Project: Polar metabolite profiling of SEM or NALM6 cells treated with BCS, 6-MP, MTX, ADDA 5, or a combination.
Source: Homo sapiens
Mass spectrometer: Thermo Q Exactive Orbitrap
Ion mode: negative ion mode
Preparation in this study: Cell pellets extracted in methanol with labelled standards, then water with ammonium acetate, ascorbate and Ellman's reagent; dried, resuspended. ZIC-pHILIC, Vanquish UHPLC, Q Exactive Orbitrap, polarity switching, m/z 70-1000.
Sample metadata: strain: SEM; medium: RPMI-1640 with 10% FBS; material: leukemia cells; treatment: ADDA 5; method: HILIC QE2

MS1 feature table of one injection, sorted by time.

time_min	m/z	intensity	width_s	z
7.63	142.016	2.8e5	34	-
7.63	72.993	2.6e5	10	-
7.63	158.047	2.1e5	20	-
7.65	206.031	3.1e6	37	-
7.65	75.009	2.6e6	7	-
7.65	99.009	2.2e6	7	-
7.65	119.036	1.4e6	32	-
7.65	136.042	1.0e6	6	-
7.65	71.014	7.7e5	20	-
7.65	106.997	6.1e5	6	-
7.65	83.014	6.0e5	58	-
7.65	277.037	5.2e5	13	-
7.65	253.002	5.1e5	7	-
7.65	189.022	4.7e5	12	-
7.65	161.010	4.3e5	44	-
7.65	116.984	2.6e5	4	-
7.65	288.975	2.4e5	4	-
7.65	131.017	2.3e5	15	-
7.65	279.036	2.2e5	3	-
7.68	275.013	2.1e6	3	-
7.68	229.987	1.4e6	3	-
7.68	276.987	1.0e6	3	-
7.68	586.993	9.6e5	18	-
7.68	790.940	9.4e5	6	-
7.68	426.937	8.7e5	3	1
7.68	233.048	8.4e5	16	-
7.68	260.993	8.0e5	3	-
7.68	330.046	7.5e5	3	-
7.68	228.013	6.7e5	3	-
7.68	332.062	5.9e5	4	-
7.68	479.085	4.4e5	23	-
7.68	245.015	4.1e5	3	-
7.68	303.974	4.0e5	4	-
7.68	273.976	3.7e5	6	-
7.68	275.979	3.6e5	3	-
7.68	287.058	3.1e5	7	-
7.68	214.036	2.4e5	13	-
7.68	474.087	2.3e5	20	-
7.68	151.997	2.2e5	6	-
7.68	241.021	2.1e5	4	-
